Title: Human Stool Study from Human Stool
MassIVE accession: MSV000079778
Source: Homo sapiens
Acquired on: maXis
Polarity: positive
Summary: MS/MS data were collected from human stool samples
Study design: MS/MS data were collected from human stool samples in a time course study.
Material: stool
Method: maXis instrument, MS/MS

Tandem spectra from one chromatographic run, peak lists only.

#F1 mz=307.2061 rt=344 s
MAJOR, over 30% | 122.0989,182.1204
MODERATE, 10 to 30% | 164.1089,183.1229,247.1833
MINOR, up to 10% | 108.0821,123.1018,126.0932,136.1137

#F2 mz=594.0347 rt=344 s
MAJOR, over 30% | 133.0875,299.1790,300.1864
MODERATE, 10 to 30% | 102.0693,124.0825,177.1143,301.1897,425.2717,468.2533
MINOR, up to 10% | 144.0794,146.0948,155.1006,285.1622,345.1846,426.2769,470.2697

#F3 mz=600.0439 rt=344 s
MAJOR, over 30% | 102.0690,124.0816,133.0875,177.1137
MODERATE, 10 to 30% | 144.0787,146.0950,155.1004
MINOR, up to 10% | 111.0733,117.0941,131.0717,134.0907,166.0919,168.1069,175.0970,178.1172,188.1046,199.1258,221.1410,265.1647,349.1873,393.2105,437.2450

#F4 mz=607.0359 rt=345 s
MAJOR, over 30% | 102.0689,124.0825,133.0876,177.1141
MODERATE, 10 to 30% | 146.0948,155.1003,180.1037,303.1734
MINOR, up to 10% | 111.0734,117.0926,131.0713,134.0905,144.0785,168.1079,175.0979,178.1160,221.1401,317.1525

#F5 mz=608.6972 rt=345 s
MAJOR, over 30% | 102.0666,124.0791,133.0846,177.1102,180.0993
MODERATE, 10 to 30% | 146.0914,155.0976,182.1149,303.1676
MINOR, up to 10% | 117.0896,131.0685,134.0884,166.0850,168.1033,175.0948,181.1027,188.1000,221.1349,247.1790,304.1706,307.1968,317.1473

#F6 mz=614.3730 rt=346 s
MAJOR, over 30% | 133.0839,182.1155,307.1981
MODERATE, 10 to 30% | 102.0666,124.0790,144.0748,164.1051,177.1099,183.1186,247.1771,308.2011
MINOR, up to 10% | 122.0957,126.0888,146.0918,155.0974,166.0875,180.0992,221.1361,248.1794,289.1869,309.2002

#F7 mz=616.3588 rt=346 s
MAJOR, over 30% | 102.0674,124.0793,133.0847,177.1100,182.1152,307.1974
MODERATE, 10 to 30% | 122.0955,134.0870,144.0740,146.0927,155.0961,164.1042,166.0886,183.1180,188.1027,221.1358,247.1769,308.2013
MINOR, up to 10% | 113.0605,131.0684,168.1024,180.1002,190.1172,210.1128,248.1812,349.1823,437.2314,614.3295

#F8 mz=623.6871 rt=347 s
MAJOR, over 30% | 102.0640,124.0754,133.0808,177.1046
MODERATE, 10 to 30% | 146.0873,155.0921,622.0043
MINOR, up to 10% | 111.0686,117.0864,131.0639,134.0850,144.0708,166.0823,168.0993,175.0885,199.1160,221.1296

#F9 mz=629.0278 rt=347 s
MAJOR, over 30% | 102.0640,124.0761,133.0807,177.1049
MODERATE, 10 to 30% | 144.0705,146.0881,155.0925,166.0837,221.1289
MINOR, up to 10% | 111.0682,113.0552,117.0855,131.0658,134.0846,168.0990,175.0892,178.1078,180.0940,188.0939,190.1122,199.1156,210.1057,265.1505,349.1684,393.1964,484.2256,502.2346,613.3210

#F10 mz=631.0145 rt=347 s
MAJOR, over 30% | 102.0637,133.0807,177.1044
MODERATE, 10 to 30% | 124.0754,144.0702,146.0869,155.0928,166.0827,168.0997,221.1280
MINOR, up to 10% | 117.0869,131.0647,134.0824,175.0893,178.1070,180.0930,188.0938,199.1156,287.1347,329.1723,349.1703,393.1936,437.2195,481.2396,525.2653

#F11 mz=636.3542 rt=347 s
MAJOR, over 30% | 133.0805,144.0713,166.0825,177.1044,329.1703
MODERATE, 10 to 30% | 102.0636,124.0753,134.0827,146.0877,155.0921,188.0950,210.1054,221.1294,330.1744
MINOR, up to 10% | 131.0646,159.0933,168.0986,175.0866,178.1078,180.0942,196.0782,199.1160,232.1165,265.1526,349.1684,375.1796,393.1947,613.3124

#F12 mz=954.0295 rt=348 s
MAJOR, over 30% | 133.0802,144.0702,166.0826,177.1042
MODERATE, 10 to 30% | 102.0631,124.0749,131.0641,175.0897,188.0941,210.1065,221.1281,232.1168,265.1505,954.0162
MINOR, up to 10% | 117.0862,134.0849,146.0862,155.0630,155.0935,157.0771,159.0940,178.1067,180.0915,219.1117,254.1329,276.1441,309.1767,472.2238

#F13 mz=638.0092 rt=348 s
MAJOR, over 30% | 102.0608,124.0717,133.0767,177.0995
MODERATE, 10 to 30% | 146.0831,155.0878
MINOR, up to 10% | 111.0652,117.0832,131.0612,134.0807,144.0659,166.0767,168.0934,175.0852,178.1041,199.1120,221.1222,329.1618

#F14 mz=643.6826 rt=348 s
MAJOR, over 30% | 102.0611,133.0766,177.0996
MODERATE, 10 to 30% | 124.0718,134.0795,144.0663,146.0831,155.0875,166.0784,221.1215
MINOR, up to 10% | 117.0842,131.0614,168.0933,175.0842,178.1030,180.0889,188.0897,190.1056,199.1100,210.1025,393.1822,437.2076

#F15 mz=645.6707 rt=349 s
MAJOR, over 30% | 102.0609,133.0768,177.0997
MODERATE, 10 to 30% | 124.0719,144.0665,146.0835,155.0878,166.0779,221.1222
MINOR, up to 10% | 111.0668,117.0841,131.0602,134.0794,159.0902,168.0941,175.0833,178.1016,188.0885,199.1106,210.0992,303.1505,305.1330,481.2289

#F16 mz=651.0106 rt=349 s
MAJOR, over 30% | 133.0767,144.0668,166.0779,177.0994
MODERATE, 10 to 30% | 102.0611,124.0716,134.0808,146.0833,155.0877,188.0894,221.1229
MINOR, up to 10% | 111.0669,117.0822,131.0588,137.0546,168.0946,175.0837,178.1033,180.0897,199.1104,210.1023,219.1046,232.1117,265.1454,393.1790,437.2017,479.2120,525.2578

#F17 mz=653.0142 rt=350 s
MAJOR, over 30% | 102.0603,124.0715,133.0763,177.0992
MODERATE, 10 to 30% | 144.0658,146.0827,155.0876,221.1213
MINOR, up to 10% | 131.0612,134.0798,166.0776,168.0933,175.0830,178.1017,199.1093

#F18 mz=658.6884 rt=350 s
MAJOR, over 30% | 102.0606,124.0718,133.0760,177.0991
MODERATE, 10 to 30% | 144.0666,146.0826,155.0880,166.0780,188.0898,221.1213
MINOR, up to 10% | 117.0825,131.0601,134.0797,159.0885,168.0947,175.0824,178.1019,180.0879,190.1066,199.1102,265.1429,349.1593,437.2053,569.2742

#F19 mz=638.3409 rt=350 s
MAJOR, over 30% | 102.0599,124.0723,133.0761,177.0984
MODERATE, 10 to 30% | 144.0656,146.0823,155.0865,180.0890,188.0907
MINOR, up to 10% | 131.0621,134.0802,166.0765,168.0914,175.0802,178.1006,199.0806,210.0979,221.1197,229.1399,293.1649,303.1542,329.1599,331.1409,344.1447,345.1528,347.1304,512.2100,636.3241

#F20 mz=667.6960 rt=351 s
MAJOR, over 30% | 102.0615,124.0729,133.0780,177.1008
MODERATE, 10 to 30% | 131.0622,144.0671,146.0848,155.0893,166.0793,221.1240
MINOR, up to 10% | 111.0650,113.0531,115.0707,117.0823,134.0808,159.0920,168.0955,175.0859,178.1043,180.0908,188.0921,199.1129

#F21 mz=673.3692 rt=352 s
MAJOR, over 30% | 102.0617,124.0723,133.0779,177.1005
MODERATE, 10 to 30% | 144.0674,146.0842,155.0883,166.0789,168.0962,188.0906,199.1139,221.1232
MINOR, up to 10% | 111.0658,113.0537,117.0830,134.0807,175.0850,178.1020,180.0893,206.0664,210.1005,219.1084,222.1277,243.1045,265.1476,305.1663,393.1842,437.2057

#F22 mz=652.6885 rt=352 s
MAJOR, over 30% | 133.0778,177.1006,337.1211
MODERATE, 10 to 30% | 102.0633,124.0731,134.0807,146.0830,155.0885,166.0794,168.0910,175.0844,180.0909,221.1255,338.1229
MINOR, up to 10% | 113.0498,131.0617,137.0504,144.0680,152.0507,159.0921,199.1097,209.0832,210.1050,232.1165,249.1004,289.1375,293.1711,347.1817

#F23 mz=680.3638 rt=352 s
MAJOR, over 30% | 133.0773,144.0670,166.0791,177.1002
MODERATE, 10 to 30% | 102.0611,124.0729,134.0824,146.0843,155.0891,168.0958,175.0835,188.0930,210.1019,221.1237
MINOR, up to 10% | 111.0658,113.0533,117.0821,131.0611,159.0913,178.1035,180.0909,199.0817,222.1223,232.1129,265.1466,283.1579,349.1682,393.1814

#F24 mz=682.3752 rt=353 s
MAJOR, over 30% | 102.0626,133.0790,177.1018
MODERATE, 10 to 30% | 124.0746,144.0695,146.0856,155.0913,221.1264
MINOR, up to 10% | 89.0562,111.0677,113.0522,131.0637,134.0827,166.0805,168.0974,175.0869,178.1060,188.0918,199.1138,265.1502

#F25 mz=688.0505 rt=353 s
MAJOR, over 30% | 124.0743,133.0786,177.1018
MODERATE, 10 to 30% | 102.0625,144.0690,146.0856,155.0902,166.0804,188.0929,221.1252
MINOR, up to 10% | 111.0671,117.0866,131.0640,134.0819,159.0912,168.0964,175.0865,178.1054,180.0914,190.1091,199.1114,210.1040,393.1870,437.2134

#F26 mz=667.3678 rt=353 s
MAJOR, over 30% | 102.0623,133.0787,177.1040
MODERATE, 10 to 30% | 124.0746,134.0829,144.0701,146.0851,155.0897,168.0949,180.0923,210.1042,221.1269
MINOR, up to 10% | 111.0684,113.0522,131.0600,166.0790,173.0712,175.0846,178.1053,179.1097,199.1169,216.0887,232.1136,251.0949,303.1529,305.1760,358.1494,665.1611

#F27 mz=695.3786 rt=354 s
MAJOR, over 30% | 133.0792,144.0693,177.1024
MODERATE, 10 to 30% | 102.0629,124.0740,146.0852,155.0902,166.0807,168.0966,180.0918,188.0929,221.1243
MINOR, up to 10% | 117.0837,134.0809,159.0943,175.0865,178.1061,199.1156,210.1029,219.1089,232.1159,265.1493,393.1939

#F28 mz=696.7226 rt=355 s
MAJOR, over 30% | 102.0630,124.0753,133.0800,177.1040
MODERATE, 10 to 30% | 146.0862,155.0916,180.0936
MINOR, up to 10% | 113.0538,117.0863,131.0638,134.0826,144.0710,166.0813,168.0976,175.0874,178.1078,199.1158,221.1276

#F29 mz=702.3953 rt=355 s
MAJOR, over 30% | 133.0801,177.1042
MODERATE, 10 to 30% | 102.0631,124.0756,144.0698,146.0864,155.0904,166.0816,168.0985,180.0943,221.1282
MINOR, up to 10% | 117.0849,131.0648,134.0828,175.0891,178.1062,188.0948,199.1147,210.1046,243.1084,437.2108,525.2657

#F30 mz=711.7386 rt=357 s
MAJOR, over 30% | 102.0641,124.0757,133.0811,177.1048
MODERATE, 10 to 30% | 134.0838,144.0708,146.0877,155.0927,168.0984,175.0907,180.0948,221.1295
MINOR, up to 10% | 111.0673,113.0565,117.0872,131.0669,159.0954,166.0844,178.1119,188.0960,199.1180,265.1535,585.2954

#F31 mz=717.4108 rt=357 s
MAJOR, over 30% | 102.0646,133.0810,146.0863,177.1049
MODERATE, 10 to 30% | 124.0769,144.0708,155.0935,166.0839,168.0985,178.1098,188.0970,221.1286
MINOR, up to 10% | 113.0571,115.0686,117.0871,131.0656,134.0861,175.0899,180.0956,181.0461,190.1132,199.1158,210.1075,232.1194,243.1436,265.1562,437.2168,463.2451

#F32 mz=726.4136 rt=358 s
MAJOR, over 30% | 102.0638,124.0765,133.0816,177.1055
MODERATE, 10 to 30% | 144.0700,146.0881,155.0941,166.0834,175.0890,221.1306
MINOR, up to 10% | 111.0686,113.0563,117.0857,131.0657,134.0855,155.0626,168.1008,178.1078,180.0941,199.1165,210.1066,265.1533

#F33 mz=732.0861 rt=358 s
MAJOR, over 30% | 124.0760,133.0813,146.0886,177.1054
MODERATE, 10 to 30% | 102.0646,131.0664,134.0862,144.0716,155.0942,166.0836,168.1010,178.1093,188.0950,221.1289,232.1201
MINOR, up to 10% | 113.0544,117.0871,175.0900,180.0956,190.1147,219.1083,220.1136,243.1459,265.1530,349.1759,463.2360,481.2403,569.2971

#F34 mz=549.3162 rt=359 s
MAJOR, over 30% | 102.0646,124.0759,133.0808,177.1054,299.1645,300.1695
MODERATE, 10 to 30% | 117.0866,144.0708,146.0875,155.0938,166.0832,168.0981,178.1102,180.0954,218.0821,221.1302,301.1754,393.1945,424.2420,425.2517,426.2595,547.3184
MINOR, up to 10% | 111.0681,131.0607,134.0858,422.2237,437.2191,526.2723

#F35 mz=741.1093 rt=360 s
MAJOR, over 30% | 102.0669,124.0800,133.0845,177.1102
MODERATE, 10 to 30% | 144.0743,146.0929,155.0961,166.0872,180.1012,221.1363
MINOR, up to 10% | 113.0599,115.0753,117.0901,131.0685,134.0895,168.1055,175.0937,178.1148,188.1005,190.1213,199.1239,324.0969

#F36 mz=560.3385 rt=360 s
MAJOR, over 30% | 102.0670,124.0792,133.0849,146.0925,177.1101
MODERATE, 10 to 30% | 144.0751,155.0982,168.1038,221.1352
MINOR, up to 10% | 111.0716,131.0684,152.0575,166.0890,175.0918,178.1150,180.1006,188.1020,190.1165,199.0897,199.1226,349.1800,375.1961,393.2020,435.2267,437.2329,481.2590

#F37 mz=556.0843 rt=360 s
MAJOR, over 30% | 102.0664,124.0792,133.0852,146.0927,177.1107
MODERATE, 10 to 30% | 111.0713,155.0982
MINOR, up to 10% | 108.0782,115.0750,117.0900,126.0904,131.0683,134.0863,144.0754,152.0698,166.0855,168.1021,175.0953,178.1136,180.1011,189.0497,199.1208,221.1371,265.1658,271.1005,302.1814,470.2556,541.2895

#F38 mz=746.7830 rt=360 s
MAJOR, over 30% | 133.0847,177.1102,180.1001,329.1471
MODERATE, 10 to 30% | 102.0686,124.0792,134.0899,144.0757,146.0931,155.0983,166.0887,175.0957,188.1001,221.1365,317.1442,343.1636,621.3260,622.3321
MINOR, up to 10% | 155.0672,181.1032,190.1275,210.1117,219.1179,265.1629,303.1653,305.1855,330.1420,393.2118

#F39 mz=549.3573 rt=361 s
MAJOR, over 30% | 299.1826,300.1912,549.3566
MODERATE, 10 to 30% | 301.1929,424.2676,425.2755
MINOR, up to 10% | 426.2800

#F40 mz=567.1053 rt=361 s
MAJOR, over 30% | 102.0694,124.0830,133.0879,177.1154
MODERATE, 10 to 30% | 111.0754,131.0729,146.0957,155.1009,221.1409
MINOR, up to 10% | 113.0612,115.0779,117.0946,120.0802,130.0849,134.0916,159.1035,160.0589,166.0919,168.1053,175.0965,178.1198,180.1054,300.1886,349.1819,393.2089,565.3381,565.3809

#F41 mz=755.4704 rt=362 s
MAJOR, over 30% | 102.0695,124.0821,133.0886,146.0971,155.1021,177.1160
MODERATE, 10 to 30% | 111.0766,113.0618,134.0926,159.1017,166.0908,175.0974,180.1039,221.1442
MINOR, up to 10% | 120.0799,131.0706,144.0807,152.0578,155.0673,168.1109,177.0563,178.1190,181.0511,181.1067,188.1024,199.1262,232.1340,343.1730

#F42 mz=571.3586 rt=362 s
MAJOR, over 30% | 102.0700,124.0829,133.0881,146.0960,177.1153
MODERATE, 10 to 30% | 138.0358,144.0799,155.0744,155.1009,166.0917,168.1074,180.1037,182.0583,221.1417
MINOR, up to 10% | 111.0762,134.0890,159.1033,175.0971,188.1073,254.1444,271.1393,280.1420,305.1656,349.1880,393.2157,412.3295,481.2701,525.3058

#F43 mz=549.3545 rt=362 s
MAJOR, over 30% | 299.1812,300.1892
MODERATE, 10 to 30% | 301.1917,424.2664,425.2743,549.3533
MINOR, up to 10% | 426.2784

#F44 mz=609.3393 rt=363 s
MAJOR, over 30% | 180.1049,303.1750
MODERATE, 10 to 30% | 181.1072,304.1786,484.2522
MINOR, up to 10% | 124.0781,133.0888,144.0785,164.0727,182.0831,287.1441,317.1555,485.2546

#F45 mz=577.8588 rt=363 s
MAJOR, over 30% | 102.0697,124.0840,133.0880,146.0961,177.1142
MODERATE, 10 to 30% | 134.0899,144.0758,155.1019,329.1899,422.2500,423.2556,436.1828,437.1883,455.2859
MINOR, up to 10% | 117.0910,159.1020,166.0902,168.1050,175.1021,178.1188,180.1045,221.1402,255.1508,316.1280,424.2607,454.1904,547.3347,561.2668

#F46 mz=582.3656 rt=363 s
MAJOR, over 30% | 102.0695,124.0829,133.0875,146.0954,177.1153
MODERATE, 10 to 30% | 134.0933,144.0781,155.1010,166.0911,168.1066,180.1037,188.1056,221.1426,330.1959,422.2501,423.2589,424.2622,436.1792,437.1862
MINOR, up to 10% | 111.0752,117.0933,152.0591,178.1187,303.1775,393.2140,438.1847,562.2740,580.3517

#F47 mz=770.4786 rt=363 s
MAJOR, over 30% | 124.0831,133.0877,177.1143,180.1046
MODERATE, 10 to 30% | 102.0704,134.0928,144.0793,146.0959,155.1003,166.0921,168.1055,175.1004,190.1242
MINOR, up to 10% | 117.0920,141.0599,149.0668,177.0406,177.0640,199.1310,210.1192,218.1085,219.1200,221.1432,303.1759,344.1723,593.3291,646.2494,648.3644

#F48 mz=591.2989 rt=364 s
MAJOR, over 30% | 299.1296,466.2191
MODERATE, 10 to 30% | 133.0818,467.2224,591.2988
MINOR, up to 10% | 102.0645,124.0764,177.1064,300.1323,464.2038,465.2079,468.2243

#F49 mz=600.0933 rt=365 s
MAJOR, over 30% | 102.0646,124.0766,133.0813,177.1059
MODERATE, 10 to 30% | 146.0887,155.0930
MINOR, up to 10% | 111.0694,117.0870,131.0661,134.0845,144.0725,168.1017,175.0879,180.0951,221.1299

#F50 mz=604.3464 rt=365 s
MAJOR, over 30% | 102.0646,124.0767,133.0813,177.1061
MODERATE, 10 to 30% | 144.0710,146.0891,155.0933,166.0830,221.1316
MINOR, up to 10% | 111.0692,117.0865,131.0651,134.0849,137.0589,159.0950,168.1009,175.0897,178.1098,180.0950,188.0947,199.1182,265.1545,349.1699,393.1987,437.2198,481.2434

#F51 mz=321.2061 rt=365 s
MAJOR, over 30% | 136.1071,196.1266
MODERATE, 10 to 30% | 178.1170,261.1875
MINOR, up to 10% | 122.0929,126.0878,137.1095,179.1002,197.1278,262.1909
